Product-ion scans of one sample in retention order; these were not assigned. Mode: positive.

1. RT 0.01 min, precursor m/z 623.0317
+++ (33-100%): 540.006,623.031,477.988,558.018. ++ (8-33%): 475.993,393.970,455.985,415.974,413.973,331.953,541.010,351.960. + (0-8%): 289.944,457.983,395.966,329.959,311.947,478.983,353.955,373.967,333.946,125.993.

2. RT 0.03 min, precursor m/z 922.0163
+++ (33-100%): 922.014. + (0-8%): 789.987,677.964,442.989,790.965,622.039,303.935,899.690,222.932,488.819,790.036.

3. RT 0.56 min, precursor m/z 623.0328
+++ (33-100%): 623.031,540.005,477.988,558.016. ++ (8-33%): 475.993,393.968,455.986,413.978,415.969,541.008,331.950,351.961. + (0-8%): 289.943,478.979,395.962,457.984,353.954,125.994,373.962,333.950,269.939,309.951.

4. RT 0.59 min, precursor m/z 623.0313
+++ (33-100%): 540.007,623.031,477.987,558.017. ++ (8-33%): 393.971,475.994,455.986,413.979,331.952,415.973,541.008,351.960,289.943. + (0-8%): 353.953,457.985,416.962,478.987,287.946,477.923,290.925,291.936,395.970.

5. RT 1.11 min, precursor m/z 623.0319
+++ (33-100%): 540.004,623.032,477.989,558.019. ++ (8-33%): 393.971,475.995,455.988,415.973,413.975,331.951,541.013,289.945. + (0-8%): 351.957,457.985,287.946,125.993,353.955,291.940,559.016,269.934,391.976,478.987.

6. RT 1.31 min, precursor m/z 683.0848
+++ (33-100%): 622.029. ++ (8-33%): 622.993,623.037,621.850. + (0-8%): 540.013,624.035,602.013,475.963,300.922,455.982.

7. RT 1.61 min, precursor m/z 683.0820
+++ (33-100%): 622.029. ++ (8-33%): 621.909,623.028,540.005. + (0-8%): 477.990,624.035,116.080,308.990,322.142,359.969,241.017.

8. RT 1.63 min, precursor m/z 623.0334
+++ (33-100%): 540.005,623.033,477.988,558.016. ++ (8-33%): 475.992,393.970,455.987,413.977,415.970,331.956,541.008,457.984,351.962,289.945. + (0-8%): 329.958,353.955,125.996,287.946,245.938,291.937,559.021,478.986.

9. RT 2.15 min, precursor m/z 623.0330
+++ (33-100%): 540.006,623.032,477.989. ++ (8-33%): 558.018,475.993,455.988,393.969,415.974,413.976,331.953,541.011,351.960. + (0-8%): 289.945,457.980,353.958,287.944,311.948,395.967,478.992,290.928,274.933,291.940.

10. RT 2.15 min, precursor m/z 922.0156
+++ (33-100%): 922.012. + (0-8%): 644.010,789.935,790.003,621.993,188.072,643.923,176.067,351.974,677.942,849.608,566.923,645.303.

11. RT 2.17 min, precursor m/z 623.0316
+++ (33-100%): 540.006,623.032,477.991,558.016. ++ (8-33%): 393.972,475.996,455.984,413.980,415.972,331.955,541.008,351.961. + (0-8%): 457.983,289.944,287.947,125.995,333.950,559.020,395.962,329.956,539.881,478.982.

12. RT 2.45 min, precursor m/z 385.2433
+++ (33-100%): 143.121,171.114,116.073. ++ (8-33%): 215.139,171.157,327.077. + (0-8%): 327.049,225.169,144.119,117.068,270.179,329.190,215.024,328.079,197.139,222.930,260.112,258.953,140.062,267.946,136.034,172.104.

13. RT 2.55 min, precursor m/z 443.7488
+++ (33-100%): 315.201,201.124,229.120. ++ (8-33%): 197.130,147.114,218.148,215.142,316.197,169.100,326.175,426.238,231.103,102.057,201.079,129.102,141.107,225.118,130.082,227.109,230.124,308.163. + (0-8%): 213.093.

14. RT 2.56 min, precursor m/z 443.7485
+++ (33-100%): 315.200,201.124,218.148,229.114. ++ (8-33%): 147.120,316.203,169.103,426.232,141.106,187.147,130.087,215.134,197.127,326.165,231.108,231.084,202.126,225.095,215.112,308.167,198.134,298.197.

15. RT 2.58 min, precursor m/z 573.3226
+++ (33-100%): 290.132,155.083,347.155,199.181,242.115,227.176,201.088,127.090. ++ (8-33%): 185.093,259.093,175.071,329.142,193.085,173.093,291.138,573.326,157.098,197.097,241.087,330.133,243.119,348.145.

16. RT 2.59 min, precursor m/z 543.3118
+++ (33-100%): 274.141,171.114,185.093. ++ (8-33%): 177.090,143.117,157.099,275.136. + (0-8%): 158.107,276.148,197.127,373.217,171.087,143.082,225.159,270.190,172.112,157.074,185.036,262.111,167.085,301.079,186.102.

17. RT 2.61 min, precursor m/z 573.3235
+++ (33-100%): 290.133,347.154,155.083,242.114,199.182,127.088,175.072,193.082,185.094,227.177. ++ (8-33%): 329.143,291.138,573.327,157.097,293.123,311.126,243.122,272.119,224.107,337.190,470.224,348.168.

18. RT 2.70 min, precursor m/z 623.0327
+++ (33-100%): 540.006,623.033,477.990,558.016. ++ (8-33%): 475.991,393.966,455.988,413.975,415.972,331.955,351.963,541.004,289.946. + (0-8%): 457.987,290.931,353.949,478.990,373.966,291.938,395.963,329.962,559.016.

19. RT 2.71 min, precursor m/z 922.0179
+++ (33-100%): 922.017. ++ (8-33%): 301.065. + (0-8%): 789.973,790.016,301.022,302.108,302.056,622.041,226.032,280.000,491.163,301.132.

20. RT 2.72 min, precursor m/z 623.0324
+++ (33-100%): 540.007,623.032,477.988,558.020. ++ (8-33%): 475.995,455.989,393.971,413.979,415.974,541.007,331.950,351.959. + (0-8%): 289.946,457.985,291.939,478.985,125.994,411.978,247.932,353.954,333.951,559.020.

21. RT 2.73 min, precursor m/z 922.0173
+++ (33-100%): 922.018. ++ (8-33%): 301.074. + (0-8%): 789.990,302.074,789.943,776.155,728.622,790.973,685.459,761.441.

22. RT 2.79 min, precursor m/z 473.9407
+++ (33-100%): 315.201,143.120,129.105,171.115,297.191,218.150,201.125. ++ (8-33%): 141.105,169.098,312.154,200.138,197.132,396.260,147.110,430.230,183.152,316.210,229.119,186.128,225.154,316.180,397.255.

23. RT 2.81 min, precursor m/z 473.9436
+++ (33-100%): 315.202,143.120,297.192,129.105,200.138,171.116,312.159,141.100,169.100,218.150. ++ (8-33%): 147.116,201.123,200.112,316.205,430.231,396.255,270.177,144.115,213.089,172.109,229.117,219.155.

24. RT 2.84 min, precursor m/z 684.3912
+++ (33-100%): 622.028. ++ (8-33%): 623.030,371.180,256.135,155.084,622.988,228.135,199.105,212.102,353.176,339.174,257.137,473.254,357.178,185.166,353.135,270.182. + (0-8%): 217.114,540.003,314.159,278.108,569.326.

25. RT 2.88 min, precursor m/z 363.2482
+++ (33-100%): 183.150,211.144,143.119,246.178,147.112,171.111. ++ (8-33%): 361.157,197.129,169.132,310.207,130.085,129.103,184.148,228.172,171.153,212.147,359.264,144.120,361.119. + (0-8%): 199.151,247.186,171.074.

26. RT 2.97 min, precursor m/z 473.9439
+++ (33-100%): 315.202,143.120,129.105,171.114,297.190,218.149,200.138,312.153,169.098. ++ (8-33%): 147.115,316.202,396.256,141.104,201.127,169.135,430.229,229.123,130.089,213.087,378.251,197.130. + (0-8%): 144.124.

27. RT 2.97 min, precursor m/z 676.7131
+++ (33-100%): 316.150,171.114,297.188,169.100,270.179. ++ (8-33%): 396.257,143.121,148.059,229.118,399.221,439.266,141.104,201.124,219.094,317.155,607.346,129.102,225.160,271.182,300.154,484.239,200.134.

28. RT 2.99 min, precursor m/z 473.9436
+++ (33-100%): 315.203,143.120,129.104,171.114,297.191,200.142,147.115. ++ (8-33%): 396.259,312.155,169.099,218.152,141.105,316.204,430.232,229.118,201.125,169.135,130.091,197.128,213.087,186.125,270.182.

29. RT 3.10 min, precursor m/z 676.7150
+++ (33-100%): 316.148,171.115,169.100,297.190,270.180. ++ (8-33%): 129.105,399.226,396.255,143.118,141.103,148.060,229.119,300.162,317.153,219.100,439.263,200.141,607.342,484.234,201.123,311.175,298.124.

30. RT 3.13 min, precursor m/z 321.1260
+++ (33-100%): 321.125. ++ (8-33%): 190.055,130.035,221.110. + (0-8%): 303.117,172.043,102.059,118.073,220.974,153.014,221.060,250.908,319.196,147.004,210.106,233.095,205.075,187.078,112.044,303.070,165.049.

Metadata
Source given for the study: animalia
Acquired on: maXis
Preparation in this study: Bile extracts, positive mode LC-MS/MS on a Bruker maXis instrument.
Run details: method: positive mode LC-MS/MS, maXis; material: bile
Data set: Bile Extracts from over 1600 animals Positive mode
